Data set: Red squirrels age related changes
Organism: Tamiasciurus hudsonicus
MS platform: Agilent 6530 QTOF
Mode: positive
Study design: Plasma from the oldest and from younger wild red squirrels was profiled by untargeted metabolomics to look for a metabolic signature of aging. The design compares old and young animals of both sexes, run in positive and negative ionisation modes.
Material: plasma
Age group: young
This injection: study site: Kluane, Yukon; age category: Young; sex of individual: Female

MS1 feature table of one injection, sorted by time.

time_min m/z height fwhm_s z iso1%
22.91 432.326 2.9e3 2 - -
22.91 643.371 2.8e3 3 - -
22.91 421.308 2.7e3 3 - -
22.91 655.409 2.6e3 6 - -
22.91 485.298 6.4e3 3 - -
22.92 836.594 1.3e4 2 - -
22.92 437.777 3.5e3 3 - -
22.92 188.979 2.6e3 3 - -
22.93 480.343 2.9e3 6 - -
22.93 139.984 2.6e3 3 - -
22.93 110.009 2.5e3 2 - -
22.94 161.606 1.5e4 3 - -
22.94 154.017 6.9e3 2 - -
22.94 536.406 5.0e3 3 - -
22.94 590.440 3.1e3 12 - -
22.94 602.409 3.0e3 4 - -
22.94 786.538 2.6e3 5 - -
22.95 365.268 1.6e4 8 - -
22.95 599.372 6.8e3 3 - -
22.95 57.071 6.3e3 4 - -
22.95 300.169 5.8e3 6 2 32
22.95 71.086 4.9e3 5 - -
22.95 601.476 4.4e3 4 - -
22.95 85.101 3.5e3 4 - -
22.95 447.340 2.6e3 4 - -
22.96 561.385 1.6e4 5 1 35
22.96 606.443 6.8e3 7 - -
22.96 607.449 5.6e3 5 1 55
22.96 563.265 5.4e3 3 - -
22.96 600.387 4.9e3 4 - -
22.96 181.622 4.6e3 5 - -
22.96 657.419 4.4e3 9 1 56
22.96 691.489 3.9e3 3 - -
22.96 816.572 3.3e3 5 - -
22.96 735.522 3.3e3 5 - -
22.96 435.331 3.0e3 6 - -
22.96 889.597 2.9e3 3 - -
22.96 911.570 2.8e3 5 - -
22.96 722.460 2.8e3 3 - -
22.96 547.378 1.6e4 2 - -
22.96 283.264 1.6e4 3 - -
22.96 518.325 1.5e4 3 - -
22.96 327.228 1.2e4 4 1 19
22.96 544.342 1.1e4 3 - -
22.96 736.460 9.5e3 3 1 60
22.96 367.221 8.7e3 4 - -
22.96 854.554 8.5e3 4 1 57
22.96 337.184 8.4e3 4 - -
22.96 339.283 7.8e3 3 - -
22.96 868.561 7.5e3 4 1 56
22.96 852.542 7.2e3 4 - -
22.96 875.733 7.1e3 3 - -
22.96 613.436 6.9e3 13 - -
22.96 384.206 6.6e3 4 - -
22.96 832.556 6.4e3 5 1 50
22.96 880.562 6.1e3 3 1 55
22.96 769.480 5.7e3 3 1 54
22.96 625.447 5.5e3 3 - -
22.96 560.387 5.0e3 4 - -
22.96 634.467 4.8e3 11 - -
22.96 317.247 4.4e3 3 - -
22.96 631.459 4.3e3 3 - -
22.96 410.214 4.3e3 3 - -
22.96 549.385 4.3e3 3 - -
22.96 588.390 4.2e3 6 - -
22.96 432.197 4.2e3 5 - -
22.96 892.557 3.7e3 4 1 68
22.96 558.390 3.5e3 4 - -
22.96 635.458 3.5e3 7 - -
22.96 347.268 3.4e3 3 - -
22.96 895.725 3.4e3 16 1 61
22.96 839.571 3.4e3 6 - -
22.96 888.575 3.3e3 9 - -
22.96 572.380 3.3e3 3 - -
22.96 483.346 3.2e3 11 - -
22.96 687.512 3.1e3 7 - -
22.96 861.555 3.1e3 2 - -
22.96 581.407 3.1e3 6 - -
22.96 498.358 3.0e3 4 - -
22.96 619.451 3.0e3 5 - -
22.96 646.448 3.0e3 3 - -
22.96 618.464 3.0e3 5 - -
22.96 651.390 2.9e3 5 - -
22.96 826.528 2.9e3 3 - -
22.96 969.791 2.8e3 3 - -
22.96 873.621 2.8e3 3 - -
22.96 898.567 2.7e3 5 - -
22.96 858.754 2.6e3 35 - -
22.96 901.562 2.6e3 4 - -
22.96 620.461 2.5e3 7 - -
22.96 886.567 2.5e3 9 - -
22.96 493.367 2.5e3 3 - -
22.97 382.296 1.7e4 3 - -
22.97 467.207 1.3e4 4 1 24
22.97 383.312 9.5e3 3 1 22
22.97 471.361 8.9e3 2 1 31
22.97 878.559 8.4e3 3 - -
22.97 806.555 7.3e3 4 1 60
22.97 870.575 7.1e3 4 - -
22.97 368.208 6.8e3 6 - -
22.97 559.414 6.8e3 3 - -
22.97 427.339 6.7e3 2 - -
22.97 614.439 6.6e3 3 - -
22.97 515.389 6.1e3 3 - -
22.97 872.591 4.9e3 6 - -
22.97 894.556 4.7e3 4 1 68
22.97 876.550 4.6e3 3 1 56
22.97 531.260 4.2e3 5 - -
22.97 887.588 3.9e3 5 - -
22.97 923.706 3.5e3 5 - -
22.97 862.574 2.9e3 5 - -
22.97 592.433 2.9e3 6 - -
22.97 866.562 2.8e3 4 - -
22.97 359.313 2.8e3 2 - -
22.97 645.424 2.8e3 4 - -
22.97 715.468 2.8e3 3 - -
22.97 796.518 2.7e3 4 - -
22.97 591.439 2.6e3 3 - -
22.97 883.760 2.5e3 12 - -
22.97 890.580 2.5e3 11 1 70
22.97 377.302 2.5e3 4 - -
22.98 625.586 9.5e3 3 1 43
22.98 883.565 3.8e3 3 1 80
22.98 521.353 2.6e3 4 - -
22.99 295.679 7.8e3 4 - -
22.99 436.806 5.9e3 3 2 67
23.00 349.273 7.8e3 4 - -
23.01 389.200 4.0e3 5 - -
23.01 517.358 3.4e3 2 - -
23.01 371.227 3.3e3 2 - -
23.01 166.101 1.3e4 3 2 21
23.01 495.347 9.4e3 7 - -
23.01 261.221 7.1e3 3 - -
23.02 860.590 4.8e3 7 - -
23.02 832.568 4.7e3 5 1 51
23.02 714.472 4.3e3 6 - -
23.02 511.361 3.9e3 5 - -
23.02 565.401 3.0e3 9 - -
23.02 482.357 2.9e3 5 - -
23.02 281.663 2.8e3 15 - -
23.03 547.396 6.0e3 4 - -
23.03 379.287 4.2e3 3 - -
23.03 601.516 3.6e3 3 - -
23.03 716.478 3.1e3 5 1 46
23.04 600.401 8.1e3 4 - -
23.04 441.311 3.4e3 8 - -
23.04 536.375 3.2e3 3 - -
23.04 862.594 2.7e3 4 - -
23.04 167.069 2.6e3 22 - -
23.04 694.454 2.6e3 7 - -
23.05 461.329 1.1e4 3 - -
23.05 875.753 8.8e3 10 - -
23.05 167.011 5.7e3 15 - -
23.05 672.931 3.4e3 4 - -
23.05 647.942 3.0e3 2 2 77
23.05 625.438 2.8e3 3 - -
23.05 862.606 2.5e3 4 - -
23.06 409.239 1.4e4 4 1 30
23.06 628.413 7.5e3 4 2 62
23.06 423.308 5.9e3 4 - -
23.06 650.923 4.0e3 3 2 69
23.06 625.928 3.7e3 3 - -
23.06 629.421 3.4e3 4 - -
23.06 351.274 2.9e3 3 - -
23.06 548.399 2.8e3 3 - -
23.06 513.356 2.7e3 7 - -
23.06 531.268 2.6e3 3 - -
23.06 606.898 6.1e3 3 - -
23.06 581.904 5.0e3 3 2 74
23.06 414.759 4.3e3 4 - -
23.06 834.543 4.2e3 5 1 59
23.06 560.402 3.8e3 3 - -
23.06 603.917 3.8e3 3 - -
23.06 563.387 3.4e3 4 - -
23.06 786.543 2.6e3 4 1 59
23.06 213.639 2.6e3 7 - -
23.06 884.576 2.6e3 8 - -
23.07 365.205 1.2e4 3 1 34
23.07 562.374 1.1e4 3 2 60
23.07 347.231 8.6e3 4 - -
23.07 358.309 7.2e3 3 - -
23.07 584.884 6.9e3 3 - -
23.07 559.888 4.7e3 4 - -
23.07 336.326 4.3e3 2 - -
23.07 335.258 3.9e3 3 - -
23.07 154.102 3.6e3 3 - -
23.07 883.756 2.8e3 11 1 58
23.07 174.117 2.7e3 2 - -
23.07 551.383 2.7e3 5 - -
23.07 479.343 2.6e3 2 - -
23.08 673.584 1.5e4 13 1 27
23.08 518.343 1.1e4 3 2 44
23.08 540.358 1.0e4 4 2 52
23.08 269.248 8.3e3 3 1 19
23.08 523.372 5.1e3 14 - -
23.08 537.876 4.8e3 3 - -
23.08 143.030 4.3e3 28 - -
23.08 515.862 4.3e3 3 - -
23.08 872.602 4.2e3 7 - -
23.08 174.615 3.8e3 3 - -
23.08 475.333 3.1e3 4 - -
23.08 390.224 2.9e3 3 - -
23.09 876.735 4.5e3 22 - -
23.09 323.257 3.8e3 4 - -
23.09 496.834 3.6e3 3 - -
23.09 895.733 3.4e3 8 - -
23.09 185.107 3.3e3 8 - -
23.09 493.852 3.1e3 2 - -
23.09 478.335 2.8e3 11 - -
23.10 874.784 1.1e4 11 - -
23.10 474.321 6.6e3 3 2 49
23.10 413.749 6.3e3 3 - -
23.10 452.307 6.1e3 3 - -
23.10 147.953 4.4e3 55 - -
23.10 487.372 3.1e3 4 - -
23.10 923.730 2.9e3 10 1 69
23.10 667.620 2.7e3 23 - -
23.10 861.614 2.6e3 4 - -
23.10 452.803 2.5e3 2 - -
23.11 430.293 3.7e3 3 - -
23.11 811.668 3.5e3 11 - -
23.11 494.358 4.4e3 5 - -
23.11 850.645 3.8e3 9 1 63
23.11 439.318 3.5e3 3 - -
23.11 896.742 2.5e3 13 - -
23.12 816.576 1.0e4 6 - -
23.12 817.593 6.5e3 9 - -
23.12 661.486 4.1e3 4 1 38
23.12 705.518 3.7e3 3 - -
23.12 701.546 3.6e3 30 - -
23.13 436.343 1.3e4 3 - -
23.13 586.385 9.2e3 2 - -
23.13 191.109 9.0e3 3 - -
23.13 617.466 5.8e3 5 1 45
23.13 604.437 4.5e3 5 1 49
23.13 518.234 3.4e3 2 - -
23.13 279.162 3.2e3 3 - -
23.13 501.364 3.1e3 4 - -
23.13 843.607 3.0e3 2 - -
23.13 113.132 2.9e3 2 - -
23.13 955.776 2.6e3 6 - -
23.14 836.544 1.0e4 5 - -
23.14 74.097 8.6e3 4 - -
23.14 613.386 8.0e3 2 - -
23.14 588.402 5.5e3 3 - -
23.14 493.213 5.2e3 3 - -
23.14 597.389 5.2e3 4 1 45
23.14 573.435 4.8e3 3 - -
23.14 149.023 4.5e3 3 - -
23.14 464.373 4.4e3 3 - -
23.14 529.407 4.1e3 3 - -
23.14 633.471 3.2e3 4 - -
23.14 335.230 3.1e3 2 - -
23.15 485.378 5.0e3 2 1 31
23.15 426.758 4.3e3 6 - -
23.16 473.244 8.8e3 3 - -
23.16 402.357 7.3e3 3 - -
23.16 498.269 5.4e3 3 - -
23.16 71.086 4.6e3 4 - -
23.16 475.238 4.2e3 3 - -
23.16 147.068 3.3e3 3 - -
23.16 786.568 3.1e3 3 - -
23.16 427.268 2.9e3 5 - -
23.16 259.191 1.0e4 3 - -
23.16 364.265 8.5e3 3 - -
23.16 823.643 7.4e3 3 1 58
23.16 129.053 5.6e3 3 - -
23.16 409.277 4.7e3 3 - -
23.16 225.648 4.7e3 3 - -
23.16 377.321 4.4e3 3 - -
23.16 57.070 4.2e3 4 - -
23.16 388.342 3.9e3 3 - -
23.16 834.561 3.8e3 4 - -
23.16 269.229 3.6e3 3 - -
23.16 241.182 3.1e3 3 - -
23.17 235.168 4.0e3 3 - -
23.17 181.119 3.2e3 3 - -
23.18 612.432 3.5e3 3 - -
23.18 514.329 3.3e3 3 - -
23.19 468.402 7.3e3 2 - -
23.19 401.341 4.5e3 3 - -
23.19 413.749 3.9e3 4 - -
23.19 867.668 2.6e3 2 - -
23.20 538.420 1.1e4 4 - -
23.20 592.435 1.1e4 4 1 41
23.20 326.236 1.0e4 2 2 55
23.20 485.361 3.8e3 5 - -
23.21 580.433 1.1e4 3 1 39
23.21 874.600 4.2e3 13 - -
23.21 601.510 4.1e3 12 - -
23.21 367.333 3.7e3 2 - -
23.21 169.105 2.8e3 4 - -
23.21 883.551 2.6e3 15 - -
23.21 245.227 6.3e3 3 - -
23.21 802.564 3.7e3 6 1 59
23.22 834.581 1.4e4 3 1 55
23.22 309.244 8.3e3 3 2 40
23.22 513.353 7.2e3 3 1 33
23.22 627.396 5.5e3 6 - -
23.22 483.354 3.1e3 7 - -
23.23 856.569 1.7e4 4 1 52
23.23 841.575 1.2e4 5 - -
23.23 819.581 9.1e3 4 - -
23.23 380.231 8.4e3 3 - -
23.23 501.360 8.2e3 3 - -
23.23 421.253 8.1e3 5 - -
23.23 617.475 5.5e3 4 - -
23.23 679.543 4.5e3 3 1 50
23.23 843.578 3.3e3 6 - -
23.23 857.753 3.1e3 27 - -
23.24 607.496 1.3e4 3 1 58
23.24 790.559 1.3e4 4 1 47
23.24 862.562 9.8e3 3 1 57
23.24 467.207 9.8e3 4 1 28
23.24 546.360 8.1e3 3 - -
23.24 864.574 8.0e3 3 1 43
23.24 427.260 7.4e3 3 1 25
23.24 369.234 6.6e3 4 1 31
23.24 880.565 6.5e3 2 - -
23.24 366.229 6.4e3 4 - -
23.24 824.554 6.1e3 3 1 46
23.24 444.259 6.0e3 4 - -
23.24 896.583 5.3e3 3 1 56
23.24 329.244 4.8e3 4 - -
23.24 411.249 4.2e3 4 - -
23.24 518.327 4.0e3 4 - -
23.24 334.308 3.8e3 3 - -
23.24 882.582 3.5e3 6 - -
23.24 635.441 3.0e3 2 - -
23.24 898.746 2.7e3 6 - -
23.24 686.457 2.7e3 3 - -
23.24 821.570 2.7e3 13 - -
23.25 182.630 8.9e3 4 2 33
23.25 439.279 6.1e3 4 - -
23.25 479.370 5.5e3 9 1 29
23.25 434.213 5.0e3 4 - -
23.25 612.431 4.9e3 3 - -
23.25 822.559 4.1e3 6 - -
23.25 629.464 3.6e3 3 - -
23.25 544.433 3.6e3 3 - -
23.25 390.334 3.4e3 3 - -
23.25 772.545 3.2e3 6 1 55
23.25 353.300 2.9e3 2 - -
23.25 381.219 2.9e3 4 - -
23.25 203.144 2.8e3 4 - -
23.26 496.332 6.5e3 2 - -
23.26 606.452 4.0e3 5 - -
23.26 792.538 3.8e3 3 - -
23.26 599.437 3.4e3 4 1 48
23.26 477.362 3.3e3 9 - -
23.26 647.461 2.7e3 3 - -
23.26 583.368 1.5e4 4 1 37
23.26 687.554 8.6e3 10 1 51
23.26 775.566 7.1e3 4 1 41
23.26 363.289 4.3e3 3 - -
23.26 522.370 3.5e3 3 - -
23.26 473.330 3.1e3 4 - -
23.27 774.567 1.5e4 4 1 50
23.27 567.373 1.4e4 2 1 31
23.27 876.743 3.9e3 6 - -
23.27 547.399 3.8e3 3 1 48
23.27 457.327 3.6e3 4 - -
23.27 719.556 3.1e3 4 - -
23.29 678.530 3.0e3 3 - -
23.29 187.983 2.9e3 27 - -
23.30 434.268 4.4e3 3 - -
23.30 396.257 3.7e3 3 - -
23.30 781.624 3.3e3 9 - -
23.30 898.748 3.1e3 4 - -
23.31 433.272 1.1e4 3 - -
23.31 188.648 7.4e3 2 - -
23.31 394.270 7.2e3 3 - -
23.31 538.390 6.8e3 4 1 41
23.31 383.400 6.6e3 3 1 30
23.31 422.298 5.1e3 3 - -
23.31 923.730 2.5e3 12 - -
23.31 611.430 1.6e4 4 1 44
23.31 603.415 8.7e3 4 - -
23.31 408.246 7.3e3 3 - -
23.31 349.244 6.3e3 4 - -
23.31 309.695 5.6e3 4 - -
23.31 513.361 5.0e3 3 - -
23.31 647.505 3.9e3 3 1 54
23.31 440.267 3.1e3 5 - -
23.31 410.238 3.1e3 3 - -
23.31 451.341 2.9e3 3 - -
23.31 392.243 2.8e3 2 - -
23.31 604.404 2.7e3 4 - -
23.31 704.558 2.5e3 5 - -
23.32 144.970 4.0e3 9 - -
23.32 955.772 3.2e3 10 1 68
23.32 834.578 3.1e3 4 - -
23.32 413.268 2.8e3 4 - -
23.32 409.330 2.8e3 5 - -
23.32 593.406 2.6e3 3 - -
23.33 401.343 7.8e3 3 1 30
23.33 553.409 6.7e3 4 1 36
23.33 822.565 5.9e3 9 1 53
23.33 428.772 4.0e3 7 - -
23.33 619.304 3.9e3 10 - -
